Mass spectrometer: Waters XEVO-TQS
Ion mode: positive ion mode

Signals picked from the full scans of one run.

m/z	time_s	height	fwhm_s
120.278	346	2.1e6	19
191.515	346	2.1e6	7
134.615	346	1.9e6	6
666.369	347	3.7e6	4
116.501	347	3.0e6	24
138.135	347	2.2e6	20
666.625	347	2.1e6	4
183.771	347	1.8e6	7
189.915	348	3.7e6	141
127.958	348	2.6e6	9
189.403	348	2.2e6	7
228.766	348	2.0e6	8
161.625	348	1.8e6	10
139.223	349	2.9e6	17
121.878	349	2.9e6	31
143.127	349	2.7e6	8
195.036	349	2.6e6	24
256.481	349	2.5e6	12
178.906	349	2.3e6	20
128.214	350	3.4e6	13
206.749	350	3.3e6	5
116.693	350	2.3e6	19
257.057	350	2.2e6	8
111.189	350	2.1e6	9
175.514	350	2.1e6	16
207.133	350	1.9e6	7
116.437	350	1.8e6	9
124.758	351	2.8e6	11
206.685	351	2.4e6	5
122.006	351	2.4e6	10
139.287	351	2.2e6	8
161.881	351	2.0e6	5
177.818	352	3.3e6	14
116.949	352	3.2e6	20
176.218	352	3.0e6	7
195.100	352	2.9e6	15
175.770	352	2.9e6	27
216.605	352	2.8e6	25
127.830	352	2.5e6	9
164.377	352	2.4e6	11
192.219	352	2.4e6	32
162.073	352	2.2e6	8
272.802	352	2.2e6	14
189.723	353	3.5e6	12
175.962	353	3.1e6	23
125.078	353	3.0e6	5
279.330	353	3.0e6	44
175.450	353	2.9e6	33
110.805	353	2.8e6	17
194.588	353	2.7e6	13
191.451	353	2.6e6	18
148.056	353	2.6e6	12
122.262	353	2.0e6	7
256.929	354	3.4e6	56
147.416	354	3.1e6	9
130.262	354	2.7e6	11
116.629	354	2.6e6	15
134.807	354	2.3e6	20
127.766	354	2.2e6	6
102.740	354	2.2e6	7
183.963	354	2.1e6	10
191.579	355	2.8e6	13
142.935	355	2.7e6	16
162.009	355	2.2e6	4
125.142	355	2.1e6	12
207.069	355	2.1e6	14
132.119	355	2.1e6	11
130.198	355	1.9e6	8
163.481	356	3.5e6	34
256.801	356	3.3e6	33
124.630	356	3.1e6	8
190.299	356	2.9e6	38
163.417	356	2.8e6	29
256.673	356	2.4e6	25
177.882	356	2.2e6	13
176.090	357	3.0e6	32
191.963	357	2.9e6	35
189.531	357	2.9e6	59
121.558	357	2.0e6	10
127.574	357	1.7e6	9
132.503	358	2.8e6	34
127.894	358	2.8e6	23
110.997	358	2.6e6	7
121.942	358	2.6e6	33
147.928	358	2.3e6	11
288.483	358	1.8e6	8
132.567	359	3.6e6	7
132.759	359	3.3e6	131
228.958	359	3.1e6	11
174.234	359	3.1e6	23
190.043	360	3.7e6	29
173.658	360	3.3e6	115
175.386	360	3.2e6	88
192.155	360	2.8e6	33
710.277	360	2.5e6	5
710.341	360	2.4e6	4
177.946	360	2.2e6	18
127.702	360	2.2e6	23
142.615	360	2.0e6	5
161.433	361	3.1e6	10
191.387	361	2.9e6	17
88.787	361	2.9e6	9
88.659	361	2.9e6	8
122.198	361	2.4e6	20
147.736	361	2.1e6	6
179.034	361	2.1e6	11
228.894	362	2.6e6	11
129.942	362	2.4e6	11
142.999	362	2.3e6	14
256.353	362	2.1e6	11
183.963	362	2.0e6	10
194.716	363	3.2e6	15
139.735	363	2.9e6	10
256.417	363	2.8e6	15
189.659	364	3.3e6	26
181.275	364	2.8e6	22
121.814	364	2.7e6	22
127.958	364	2.6e6	18
178.522	364	2.4e6	5
177.306	365	3.1e6	30
238.815	366	2.5e6	10
131.671	366	2.4e6	7
227.358	366	2.4e6	20
131.607	366	2.3e6	18
183.835	366	2.2e6	5
143.191	366	1.9e6	8
164.313	367	3.3e6	15
127.766	367	2.8e6	8
175.642	367	2.8e6	7
116.949	367	2.7e6	12
189.339	367	2.7e6	12
191.451	367	2.6e6	15
161.689	367	2.5e6	9
121.686	367	2.4e6	12
124.758	367	2.0e6	13
175.962	368	3.3e6	21
88.595	368	2.5e6	8
226.462	368	2.5e6	16
175.898	368	2.5e6	15
192.219	368	2.2e6	7
183.899	368	2.0e6	8
189.467	369	2.9e6	5
116.821	369	2.6e6	21
116.757	369	2.6e6	15
206.685	369	2.2e6	11
239.007	370	3.3e6	12
143.063	370	3.2e6	23
189.595	370	2.9e6	24
134.743	370	2.4e6	18
120.406	370	2.3e6	19
124.886	370	2.3e6	11
166.873	370	2.1e6	8
142.743	371	3.4e6	23
176.410	371	3.4e6	23
175.834	371	3.2e6	34
180.378	371	2.8e6	23
139.351	371	2.8e6	10
288.739	371	2.7e6	9
190.235	371	2.4e6	5
134.679	371	2.3e6	4
128.214	372	3.6e6	12
132.567	372	2.7e6	18
228.638	372	2.2e6	8
191.515	372	2.0e6	8
253.984	373	2.9e6	18
137.815	373	2.8e6	23
179.162	373	2.6e6	10
288.867	373	2.4e6	6
137.431	373	2.0e6	8
142.871	374	3.0e6	21
178.010	374	2.6e6	15
216.477	374	2.6e6	31
128.150	374	2.4e6	49
177.754	374	2.2e6	4
191.579	374	1.8e6	8
254.304	375	3.3e6	11
148.184	375	2.4e6	13
216.541	376	3.4e6	57
191.899	376	3.3e6	52
254.048	376	3.2e6	13
127.702	376	3.1e6	18
253.536	376	2.9e6	6
132.631	376	2.7e6	13
138.071	376	2.6e6	13
137.559	376	2.6e6	20
173.466	377	3.4e6	35
175.706	377	3.3e6	17
132.759	377	2.6e6	12
131.735	377	2.2e6	9
86.867	377	1.9e6	9
256.737	378	3.3e6	47
256.609	378	2.9e6	39
229.022	378	2.5e6	14
256.673	378	2.3e6	5
254.240	379	3.6e6	13
127.766	379	3.4e6	11
253.856	379	2.9e6	15
253.792	379	2.6e6	9
203.036	379	2.6e6	10
137.879	379	2.5e6	8
206.621	379	2.4e6	8
121.622	379	2.2e6	25
222.942	379	2.2e6	14
147.800	379	2.1e6	9
116.821	379	1.9e6	7
149.592	380	3.7e6	102
195.228	380	3.5e6	9
149.464	380	3.3e6	45
195.164	380	3.0e6	45
75.346	380	3.0e6	15
133.079	380	2.8e6	19
148.120	380	2.6e6	18
121.878	380	2.4e6	11
159.321	381	3.3e6	36
254.176	381	3.0e6	11
147.928	381	2.8e6	11
132.951	381	2.8e6	40
161.881	381	2.4e6	7
183.899	381	2.4e6	7
202.716	381	2.1e6	8
164.761	381	1.9e6	7
194.908	382	3.5e6	84
253.920	382	3.3e6	8
119.510	382	2.9e6	30
253.728	382	2.8e6	15
189.531	382	2.7e6	6
228.958	382	2.5e6	7
191.579	383	3.7e6	11
216.541	383	3.5e6	9
177.754	383	3.1e6	7
194.844	383	3.1e6	59
202.908	383	2.5e6	10
133.207	383	2.0e6	6
194.780	384	3.6e6	36
195.100	384	3.4e6	45
175.898	384	3.2e6	21
60.433	384	3.2e6	28
216.605	384	2.9e6	24
134.871	384	2.6e6	6
128.214	384	2.5e6	8
184.027	384	2.3e6	7
222.750	384	2.3e6	19
128.278	384	2.0e6	6
225.822	385	3.6e6	23
225.566	385	3.5e6	6
206.941	385	3.1e6	9
226.398	385	3.0e6	9
288.675	385	2.8e6	7
139.223	385	2.7e6	13
129.686	385	2.6e6	18
131.671	385	2.4e6	12
143.191	385	2.2e6	10
132.695	386	3.7e6	85
226.526	386	3.6e6	35
163.417	386	3.4e6	11
142.551	386	3.3e6	13
225.630	386	3.3e6	17
219.358	386	2.6e6	15
288.931	386	2.5e6	6
278.370	386	2.4e6	8
164.377	386	2.3e6	13
143.127	386	2.2e6	15
195.036	387	3.4e6	36
226.334	387	3.3e6	22
88.851	387	2.7e6	22
129.942	388	3.5e6	17
192.155	388	3.3e6	26
116.821	388	2.4e6	8
206.621	388	2.4e6	8
121.942	389	3.2e6	30
279.330	389	2.5e6	9
129.814	389	2.5e6	48
110.805	389	2.2e6	9
148.312	390	3.2e6	41
191.451	390	2.8e6	19
137.623	390	2.5e6	15
134.807	390	2.4e6	11
127.638	390	2.3e6	5
129.750	390	2.3e6	10
189.595	390	2.3e6	6
89.043	390	2.2e6	11
116.757	390	2.0e6	7
150.296	391	3.1e6	9
256.865	391	3.1e6	40
132.759	391	2.9e6	26
147.864	391	2.2e6	6
137.559	391	2.1e6	12
175.834	392	3.5e6	32
122.134	392	3.5e6	8
404.844	392	3.2e6	5
121.686	392	3.1e6	13
128.022	392	2.9e6	32
88.787	392	2.5e6	6
404.972	392	2.5e6	7
121.814	392	2.5e6	18
202.972	392	2.4e6	14
138.071	392	2.4e6	7
125.014	392	2.4e6	10
150.360	392	2.3e6	13
272.802	392	2.3e6	5
142.807	393	3.3e6	45
130.070	393	3.0e6	14
189.403	393	2.4e6	25
125.142	393	2.4e6	5
256.801	394	3.7e6	31
176.026	394	3.4e6	30
256.545	394	3.3e6	14
161.305	394	3.2e6	45
131.799	394	2.6e6	9
206.813	394	2.4e6	7
139.863	394	2.3e6	5
148.056	394	2.2e6	6
137.943	395	3.2e6	26
137.751	395	3.1e6	14
127.766	395	2.7e6	7
134.551	395	2.6e6	9
142.743	395	2.4e6	11
114.837	395	2.0e6	7
256.673	396	3.5e6	19
190.299	396	3.2e6	25
124.694	396	3.0e6	10
181.275	396	2.5e6	13
124.758	396	2.4e6	13
142.871	397	3.0e6	9
61.265	398	3.1e6	12
226.014	398	2.9e6	4
175.962	398	2.8e6	19
128.150	398	2.5e6	10
184.091	398	2.5e6	5
189.723	399	3.1e6	52
175.770	399	3.1e6	23
165.017	399	3.0e6	14
133.143	399	2.9e6	10
175.642	399	2.7e6	5
387.115	399	2.2e6	5
142.999	400	3.4e6	6
175.450	400	2.7e6	9
272.930	400	2.3e6	12
191.963	401	3.4e6	52
189.659	401	2.6e6	13
125.078	401	2.2e6	17
161.433	401	2.1e6	7
117.013	401	2.0e6	7
191.643	402	2.9e6	23
191.387	402	2.9e6	23
175.578	402	2.9e6	16
288.739	402	2.7e6	7
130.262	402	2.6e6	6
120.470	403	3.3e6	41
116.885	403	2.5e6	28
288.803	403	2.4e6	12
134.615	403	2.4e6	15
88.915	403	2.2e6	23
225.950	404	3.0e6	9
147.416	404	3.0e6	32
191.579	404	2.9e6	11
143.127	404	2.7e6	14
137.495	404	2.6e6	9
86.867	404	2.6e6	11
206.749	404	2.5e6	12
229.022	404	2.3e6	15
132.823	405	3.3e6	44
257.057	405	3.0e6	7
224.798	405	2.8e6	13
147.928	405	2.5e6	10
149.464	405	2.3e6	9
238.559	405	2.3e6	7
148.120	405	2.2e6	12
139.799	406	3.2e6	18
138.391	406	2.4e6	14
142.935	407	3.2e6	38
121.750	407	3.1e6	14
148.312	407	2.8e6	21
224.606	407	2.6e6	8
172.634	407	2.5e6	20
223.966	408	3.5e6	14
223.838	408	3.2e6	9
256.609	408	2.8e6	10
224.094	408	2.6e6	18
147.736	408	2.5e6	13
223.710	408	2.3e6	7
288.995	408	2.1e6	17
124.950	409	3.5e6	8
224.990	409	3.3e6	7
119.510	409	3.2e6	21
133.079	409	3.2e6	34
224.926	409	3.1e6	11
129.878	409	3.1e6	16
164.377	409	3.0e6	17
238.751	409	2.8e6	17
224.030	410	3.6e6	11
122.006	410	3.5e6	44
238.943	410	3.2e6	6
223.390	410	3.1e6	13
224.222	410	3.0e6	10
194.652	410	2.9e6	21
121.814	410	2.9e6	8
256.993	410	2.8e6	48
192.027	411	3.6e6	20
191.899	411	3.3e6	15
